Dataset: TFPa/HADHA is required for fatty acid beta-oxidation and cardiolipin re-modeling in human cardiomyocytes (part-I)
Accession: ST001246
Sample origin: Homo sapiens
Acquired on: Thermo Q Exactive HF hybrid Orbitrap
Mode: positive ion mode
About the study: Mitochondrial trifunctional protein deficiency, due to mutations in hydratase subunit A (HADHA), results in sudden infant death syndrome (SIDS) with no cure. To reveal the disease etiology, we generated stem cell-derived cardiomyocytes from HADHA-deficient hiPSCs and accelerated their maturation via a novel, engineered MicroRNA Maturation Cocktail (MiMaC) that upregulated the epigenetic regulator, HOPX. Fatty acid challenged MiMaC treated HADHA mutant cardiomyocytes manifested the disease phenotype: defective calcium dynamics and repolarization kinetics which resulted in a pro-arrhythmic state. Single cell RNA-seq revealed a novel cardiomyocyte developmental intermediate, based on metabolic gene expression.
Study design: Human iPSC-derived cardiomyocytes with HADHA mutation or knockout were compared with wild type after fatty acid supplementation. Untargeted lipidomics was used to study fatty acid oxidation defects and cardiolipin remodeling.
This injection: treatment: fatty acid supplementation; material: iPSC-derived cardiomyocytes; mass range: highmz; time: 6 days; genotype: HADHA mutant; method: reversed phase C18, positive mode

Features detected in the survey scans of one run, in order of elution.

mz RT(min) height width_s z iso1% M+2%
1546.598 5.81 4.4e4 5 - - -
1953.367 5.81 4.3e4 2 - - -
1587.610 5.81 3.9e4 1 - - -
1603.102 5.81 3.5e4 2 - - -
1459.091 5.81 3.4e4 1 - - -
1541.600 5.81 3.3e4 2 1 125 -
1568.229 5.82 1.6e5 3 1 94 33
1412.143 5.82 1.5e5 3 1 91 48
1415.006 5.82 1.3e5 3 - - -
1326.069 5.82 8.8e4 3 1 83 51
1961.884 5.82 5.2e4 5 1 87 -
1937.892 5.82 4.9e4 3 1 86 -
1982.875 5.82 4.7e4 3 - - -
1570.048 5.82 4.6e4 3 - - -
1338.974 5.82 4.6e4 2 - - -
1925.881 5.82 4.4e4 3 - - -
1971.895 5.83 3.4e4 2 - - -
1346.131 5.83 2.0e5 2 1 82 33
1325.902 5.83 1.9e5 2 1 83 44
1498.057 5.83 1.2e5 2 1 85 -
1347.884 5.83 1.2e5 2 1 94 42
1416.009 5.83 1.2e5 3 1 52 -
1344.117 5.83 9.0e4 3 1 84 -
1413.003 5.83 8.2e4 2 1 94 -
1545.233 5.83 7.1e4 4 - - -
1334.094 5.83 6.2e4 3 1 103 -
1250.037 5.83 5.0e4 2 - - -
1942.365 5.83 5.0e4 1 - - -
1952.876 5.83 4.6e4 3 1 79 -
1921.865 5.83 4.0e4 1 - - -
1339.978 5.83 3.9e4 2 - - -
1490.049 5.83 3.8e4 1 - - -
1883.849 5.83 3.8e4 1 - - -
1530.588 5.83 3.8e4 2 - - -
1924.834 5.83 3.6e4 1 - - -
1553.593 5.83 3.6e4 3 1 103 -
1937.855 5.83 3.3e4 1 - - -
1370.132 5.84 1.6e5 2 1 97 41
1370.959 5.84 1.2e5 2 1 115 55
1471.121 5.84 9.5e4 4 - - -
1422.027 5.84 4.9e4 2 1 98 -
1520.030 5.84 4.2e4 1 1 127 -
1592.094 5.84 3.6e4 2 - - -
1532.589 5.84 4.5e4 2 - - -
1588.071 5.84 1.2e5 3 1 103 51
1892.872 5.84 5.9e4 1 - - -
1483.115 5.84 5.5e4 1 - - -
1519.576 5.84 4.5e4 1 - - -
1610.051 5.84 4.5e4 2 - - -
1445.013 5.84 3.7e4 1 - - -
1474.151 5.85 3.2e5 1 - - -
1566.095 5.85 2.6e5 3 1 93 -
1400.049 5.85 1.2e5 2 1 105 46
1484.104 5.85 1.1e5 2 - - -
1468.078 5.85 9.2e4 3 1 98 -
1538.045 5.85 6.8e4 2 1 84 -
1584.117 5.85 5.8e4 3 - - -
1541.593 5.85 3.9e4 2 - - -
1276.053 5.85 2.3e5 3 1 76 36
1464.575 5.85 4.5e4 3 - - -
1495.580 5.85 4.1e4 3 - - -
1491.060 5.85 4.0e4 2 - - -
1448.042 5.86 3.3e5 2 1 84 -
1364.990 5.86 2.7e5 3 1 88 41
1448.140 5.86 2.4e5 4 1 87 39
1446.093 5.86 1.8e5 4 1 90 -
1345.833 5.86 1.7e5 3 1 84 -
1463.125 5.86 1.6e5 2 1 32 -
1516.068 5.86 1.4e5 2 1 110 -
1470.021 5.86 1.1e5 2 - - -
1254.071 5.86 1.1e5 3 1 85 -
1386.972 5.86 1.1e5 2 1 87 42
1460.577 5.86 9.4e4 2 - - -
1489.138 5.86 8.3e4 3 - - -
1387.128 5.86 7.7e4 5 - - -
1822.329 5.86 6.8e4 2 1 117 -
1822.835 5.86 6.8e4 2 2 117 -
1508.579 5.86 5.5e4 3 - - -
1832.348 5.86 5.5e4 4 2 132 -
1856.344 5.86 5.3e4 1 1 154 -
1844.849 5.86 5.3e4 3 2 126 -
1867.854 5.86 5.2e4 2 2 150 -
1461.079 5.86 4.9e4 2 - - -
1442.021 5.86 4.9e4 2 - - -
1865.349 5.86 4.8e4 2 - - -
1483.575 5.86 3.8e4 2 1 123 -
1319.820 5.86 3.7e4 3 - - -
1916.367 5.86 3.5e4 2 - - -
1451.573 5.87 1.3e5 2 1 52 -
1426.562 5.87 1.2e5 2 - - -
1485.585 5.87 1.0e5 2 1 83 61
1869.859 5.87 9.6e4 2 - - -
1847.351 5.87 8.7e4 3 1 114 -
1496.578 5.87 8.4e4 3 - - -
1857.858 5.87 7.9e4 4 2 117 -
1881.864 5.87 7.8e4 3 - - -
1801.840 5.87 7.1e4 3 2 111 -
1811.346 5.87 7.0e4 2 2 121 -
1813.340 5.87 6.8e4 3 1 94 55
1813.843 5.87 6.6e4 2 - - -
1792.354 5.87 6.2e4 2 - - -
1494.600 5.87 5.8e4 2 - - -
1844.353 5.87 5.5e4 5 1 122 -
1543.587 5.87 4.1e4 3 - - -
1883.871 5.88 1.0e5 4 - - -
1872.366 5.88 9.3e4 4 1 100 -
1883.372 5.88 9.2e4 3 - - -
1873.871 5.88 9.1e4 6 - - -
1791.845 5.88 8.6e4 2 - - -
1846.865 5.88 8.2e4 3 1 117 107
1894.871 5.88 7.6e4 3 - - -
1815.851 5.88 7.6e4 3 2 179 -
1440.580 5.88 6.9e4 2 2 109 -
1453.078 5.88 1.5e5 6 - - -
1850.364 5.88 1.5e5 3 1 80 -
1552.180 5.88 1.0e5 2 - - -
1465.586 5.88 9.8e4 4 1 54 -
1907.376 5.88 9.1e4 2 - - -
1506.612 5.88 8.0e4 2 - - -
1501.593 5.89 1.8e5 3 - - -
1476.575 5.89 1.4e5 3 1 68 -
1510.586 5.89 1.2e5 4 1 69 -
1558.224 5.89 1.1e5 3 - - -
1871.877 5.89 1.0e5 7 - - -
1869.367 5.89 8.0e4 7 1 118 -
1489.584 5.89 6.7e4 4 - - -
1381.080 5.89 6.6e4 4 - - -
1323.850 5.89 6.3e4 4 - - -
1498.594 5.89 6.3e4 3 1 101 -
1831.372 5.89 6.0e4 2 - - -
1509.585 5.89 5.1e4 7 - - -
1475.111 5.89 2.9e5 3 - - -
1529.201 5.89 2.4e5 5 - - -
1852.360 5.89 1.8e5 3 2 138 -
1434.104 5.89 1.4e5 5 1 66 45
1442.096 5.89 1.4e5 4 1 92 48
1491.087 5.89 1.3e5 1 - - -
1885.873 5.89 9.5e4 3 2 160 -
1606.178 5.89 8.8e4 3 1 72 -
1491.597 5.89 8.7e4 5 - - -
1874.368 5.89 8.5e4 4 2 189 -
1453.879 5.89 8.2e4 1 - - -
1869.887 5.89 8.0e4 4 2 119 -
1860.360 5.89 6.7e4 4 2 184 -
1900.893 5.90 2.2e5 6 - - -
1516.599 5.90 1.3e5 6 - - -
1865.368 5.90 1.1e5 3 2 187 -
1505.619 5.90 9.5e4 4 - - -
1923.371 5.90 6.7e4 3 - - -
1597.258 5.91 2.7e5 3 1 98 50
1551.173 5.91 1.6e5 3 - - -
1887.370 5.91 1.6e5 5 1 127 -
1897.377 5.91 1.2e5 4 - - -
1454.307 5.91 1.1e5 3 1 91 -
1610.218 5.91 9.1e4 5 - - -
1941.382 5.91 5.5e4 5 - - -
1895.883 5.92 1.8e5 7 2 115 -
1329.865 5.92 1.7e5 3 1 93 44
1887.875 5.92 1.7e5 5 2 115 -
1911.884 5.92 1.4e5 4 2 131 -
1934.907 5.92 1.3e5 3 - - -
1502.594 5.92 1.2e5 5 1 143 -
1557.621 5.92 1.2e5 5 - - -
1352.844 5.92 1.1e5 4 1 64 -
1518.266 5.92 1.0e5 3 1 101 64
1539.613 5.92 1.0e5 4 1 134 -
1468.116 5.92 8.8e4 3 1 80 -
1523.591 5.92 7.8e4 5 1 87 98
1676.254 5.92 7.7e4 3 1 90 -
1521.113 5.93 3.1e5 6 - - -
1515.590 5.93 3.1e5 4 - - -
1616.208 5.93 2.9e5 4 1 134 64
1519.131 5.93 2.5e5 3 - - -
1901.883 5.93 2.4e5 3 1 120 106
1379.868 5.93 2.4e5 5 1 34 -
1927.426 5.93 2.2e5 5 - - -
1900.383 5.93 2.2e5 4 1 90 93
1526.591 5.93 2.1e5 3 1 76 75
1920.902 5.93 2.1e5 5 1 89 80
1922.387 5.93 2.0e5 3 - - -
1514.585 5.93 2.0e5 3 - - -
1918.905 5.93 1.9e5 5 - - -
1914.879 5.93 1.8e5 2 1 133 -
1882.380 5.93 1.7e5 5 1 67 103
1894.897 5.93 1.7e5 4 1 153 -
1882.886 5.93 1.5e5 6 - - -
1932.388 5.93 1.5e5 4 1 128 -
1925.384 5.93 1.4e5 3 2 142 -
1871.379 5.93 1.4e5 3 - - -
1490.593 5.93 1.4e5 4 - - -
1940.410 5.93 1.3e5 2 - - -
1928.380 5.93 1.2e5 4 - - -
1517.609 5.93 1.1e5 4 1 87 -
1884.879 5.93 1.1e5 5 2 119 -
1569.627 5.93 7.8e4 4 - - -
1566.622 5.93 7.7e4 3 - - -
1914.403 5.94 1.8e5 5 1 108 -
1521.892 5.94 6.2e4 4 1 110 -
1531.615 5.94 1.5e5 6 1 107 79
1897.890 5.94 1.5e5 6 1 105 -
1351.844 5.94 1.3e5 6 - - -
1884.902 5.94 1.1e5 4 - - -
1898.406 5.94 1.1e5 2 - - -
1552.607 5.94 9.7e4 4 - - -
1467.155 5.95 2.8e5 5 - - -
1917.895 5.95 2.0e5 5 - - -
1906.402 5.95 1.8e5 5 1 103 106
1930.400 5.95 1.7e5 5 - - -
1541.610 5.95 1.6e5 3 - - -
1553.619 5.95 1.6e5 2 - - -
1923.407 5.95 1.6e5 3 1 91 -
1933.910 5.95 1.5e5 5 - - -
1519.619 5.95 1.3e5 5 1 88 70
1894.388 5.95 1.3e5 4 1 136 -
1556.622 5.95 1.0e5 6 - - -
1872.895 5.95 5.4e4 3 - - -
1555.126 5.96 2.8e5 5 - - -
1544.619 5.96 1.7e5 4 1 87 -
1915.917 5.96 1.6e5 2 - - -
1935.923 5.96 1.5e5 3 - - -
1926.927 5.96 1.5e5 2 - - -
1923.908 5.96 1.5e5 5 1 111 -
1934.407 5.96 1.4e5 5 1 100 -
1941.419 5.96 1.4e5 3 - - -
1942.918 5.96 1.3e5 3 - - -
1944.416 5.96 1.3e5 2 - - -
1938.915 5.96 1.2e5 3 1 89 -
1928.901 5.96 1.2e5 5 1 122 -
1901.912 5.96 1.1e5 2 - - -
1525.644 5.96 1.0e5 3 - - -
1951.912 5.96 1.0e5 2 1 125 -
1501.143 5.96 9.8e4 4 - - -
1949.416 5.96 9.0e4 2 1 108 -
1569.088 5.96 8.6e4 2 - - -
1507.615 5.96 7.3e4 2 1 79 -
1569.186 5.96 1.9e5 4 - - -
1578.127 5.96 1.5e5 2 - - -
1537.643 5.96 1.3e5 3 1 82 -
1955.918 5.96 1.2e5 2 - - -
1947.918 5.96 1.1e5 2 - - -
1487.104 5.96 9.9e4 3 1 136 -
1957.902 5.96 7.9e4 4 - - -
1579.640 5.96 7.2e4 1 - - -
1585.112 5.96 6.4e4 2 - - -
1534.107 5.97 2.5e5 3 1 97 -
1573.649 5.97 9.4e4 2 - - -
1952.421 5.97 9.1e4 3 2 138 -
1945.918 5.97 9.1e4 3 2 125 -
1565.638 5.97 8.5e4 2 - - -
1547.150 5.98 2.4e5 3 - - -
1554.663 5.98 1.2e5 3 - - -
1971.941 5.98 9.9e4 3 - - -
1946.938 5.98 9.8e4 2 - - -
1963.419 5.98 9.0e4 2 - - -
1570.640 5.98 8.2e4 2 - - -
1618.113 5.98 7.3e4 1 - - -
1588.647 5.98 6.5e4 2 - - -
1524.628 5.98 6.3e4 2 - - -
1611.132 5.98 1.5e5 2 - - -
1550.651 5.98 1.4e5 7 1 78 -
1603.129 5.98 1.4e5 2 1 106 -
1945.459 5.98 1.3e5 5 - - -
1960.436 5.98 1.2e5 3 1 67 -
1560.654 5.98 1.0e5 4 1 109 -
1543.655 5.98 8.9e4 3 - - -
1595.239 5.99 1.3e5 2 - - -
1948.949 5.99 1.3e5 5 - - -
1949.466 5.99 1.1e5 4 1 81 -
1935.953 5.99 9.6e4 5 - - -
1942.460 5.99 8.8e4 3 1 116 -
1539.650 5.99 7.4e4 4 - - -
1225.855 5.99 6.1e4 2 2 137 -
1609.644 5.99 5.9e4 3 2 220 -
1560.126 6.00 3.2e5 3 1 113 -
1585.698 6.00 2.1e5 3 1 101 -
1494.171 6.00 2.0e5 5 - - -
1555.670 6.00 1.6e5 4 1 87 -
1575.699 6.00 1.5e5 4 - - -
1973.460 6.00 1.4e5 2 - - -
1960.472 6.00 1.4e5 3 2 121 -
1573.671 6.00 1.2e5 4 - - -
1947.441 6.00 1.2e5 3 - - -
1238.860 6.00 1.2e5 5 - - -
1950.945 6.00 1.1e5 3 - - -
1952.960 6.00 1.0e5 6 - - -
1522.210 6.00 1.0e5 4 - - -
1932.951 6.00 1.0e5 4 1 103 -
1227.368 6.00 5.2e4 3 2 135 -
1215.929 6.01 2.0e5 3 2 151 -
1577.677 6.01 1.6e5 4 - - -
1660.154 6.01 1.3e5 5 - - -
1566.662 6.01 1.3e5 4 1 142 -
1620.678 6.01 1.1e5 3 1 117 -
1202.917 6.01 1.0e5 2 2 168 -
1263.861 6.01 7.6e4 2 - - -
1241.368 6.01 7.1e4 3 - - -
1252.832 6.01 6.2e4 4 - - -
1610.742 6.01 2.8e5 2 - - -
1596.239 6.01 1.6e5 2 - - -
1633.663 6.01 1.2e5 2 1 98 107
1622.156 6.01 1.2e5 5 1 59 -
1619.158 6.01 1.2e5 6 1 91 -
1243.371 6.01 1.0e5 3 2 126 -
1674.168 6.01 9.3e4 2 1 97 -
1671.164 6.01 6.6e4 2 - - -
1265.872 6.01 6.3e4 2 - - -
1222.399 6.01 4.3e4 3 - - -
1656.166 6.02 2.4e5 5 1 108 -
1970.980 6.02 1.9e5 3 1 99 -
1624.687 6.02 1.6e5 3 1 136 -
1577.539 6.02 1.6e5 3 - - -
1653.169 6.02 1.6e5 5 1 123 -
1201.390 6.02 1.4e5 3 2 126 -
1945.958 6.02 1.2e5 4 - - -
1230.884 6.02 1.2e5 3 2 101 -
1683.188 6.02 1.1e5 3 - - -
1663.171 6.02 8.7e4 3 - - -
1262.362 6.02 8.5e4 2 1 110 -
1933.456 6.02 7.9e4 2 2 131 -
1645.193 6.02 6.2e4 3 - - -
1982.520 6.03 3.1e5 2 - - -
1233.384 6.03 2.7e5 3 2 128 -
1617.185 6.03 2.4e5 4 1 51 -
1637.691 6.03 2.0e5 3 1 56 -
1623.269 6.03 1.9e5 4 - - -
1971.470 6.03 1.9e5 4 - - -
1650.157 6.03 1.8e5 5 - - -
1246.899 6.03 1.8e5 2 1 104 -
1607.665 6.03 1.7e5 5 - - -
1959.956 6.03 1.6e5 6 - - -
1951.975 6.03 1.5e5 4 - - -
1208.393 6.03 1.5e5 5 2 125 -
1617.677 6.03 1.5e5 5 1 74 -
1264.374 6.03 1.4e5 2 - - -
1661.159 6.03 1.3e5 3 - - -
1558.694 6.03 1.3e5 3 - - -
1635.146 6.03 1.2e5 4 2 108 -
1666.192 6.03 1.2e5 2 - - -
1942.927 6.03 1.2e5 5 - - -
1631.669 6.03 1.1e5 5 - - -
1952.458 6.03 1.1e5 5 1 118 -
1238.894 6.03 1.1e5 3 - - -
1565.665 6.03 1.1e5 5 - - -
1232.377 6.03 8.9e4 2 2 107 -
1251.830 6.03 8.2e4 2 - - -
1241.872 6.03 7.5e4 3 2 110 -
1221.906 6.03 7.5e4 2 - - -
1664.152 6.03 6.0e4 3 - - -
1219.374 6.03 4.8e4 3 2 206 -
1613.694 6.04 3.4e5 3 1 75 69
1577.034 6.04 3.3e5 2 - - -
1592.685 6.04 2.8e5 5 1 80 -
1556.181 6.04 2.7e5 5 1 78 -
1571.189 6.04 2.7e5 3 - - -
1995.007 6.04 2.7e5 2 - - -
1528.166 6.04 2.6e5 3 1 81 -
1997.004 6.04 2.5e5 4 - - -
1977.973 6.04 2.4e5 3 1 83 105
1982.992 6.04 2.3e5 3 2 153 -
1554.197 6.04 2.3e5 2 1 102 -
1990.964 6.04 2.0e5 5 2 129 -
1640.198 6.04 2.0e5 2 2 105 -
1998.982 6.04 2.0e5 3 - - -
1978.470 6.04 1.7e5 4 1 140 -
1944.470 6.04 1.6e5 3 - - -
1209.884 6.04 1.3e5 3 2 85 -
1576.917 6.04 1.3e5 3 - - -
1239.365 6.04 1.3e5 5 2 100 -
1247.386 6.04 1.2e5 3 2 161 -
1221.389 6.04 1.0e5 4 - - -
1651.665 6.04 8.7e4 4 2 283 -
1216.865 6.04 5.4e4 4 - - -
1578.685 6.05 2.6e5 3 - - -
1965.472 6.05 2.3e5 3 1 90 -
1999.478 6.05 1.5e5 4 - - -
1559.658 6.05 1.4e5 7 - - -
1978.441 6.06 3.1e5 2 - - -
1966.445 6.06 2.7e5 2 1 134 -
1980.921 6.06 2.5e5 4 1 108 -
1964.942 6.06 2.3e5 2 1 170 -
1652.260 6.06 2.3e5 2 1 88 -
1981.423 6.06 2.0e5 3 2 136 -
1605.150 6.06 1.8e5 2 - - -
1953.953 6.06 1.8e5 6 2 133 -
1520.097 6.06 1.7e5 5 1 135 -
1606.650 6.06 1.5e5 2 - - -
1595.631 6.06 1.4e5 3 2 172 -
1992.925 6.06 1.3e5 2 2 141 -
1614.258 6.06 1.1e5 2 - - -
1472.105 6.06 1.1e5 6 1 109 -
1608.651 6.06 9.8e4 2 - - -
1636.258 6.06 9.4e4 3 1 134 69
1620.647 6.06 7.1e4 2 - - -
1629.656 6.06 7.0e4 2 - - -
1210.859 6.06 5.9e4 3 - - -
1978.953 6.07 3.1e5 2 - - -
1955.948 6.07 3.0e5 3 - - -
1532.164 6.07 2.9e5 5 - - -
1970.434 6.07 2.9e5 6 - - -
1956.421 6.07 2.6e5 3 2 164 -
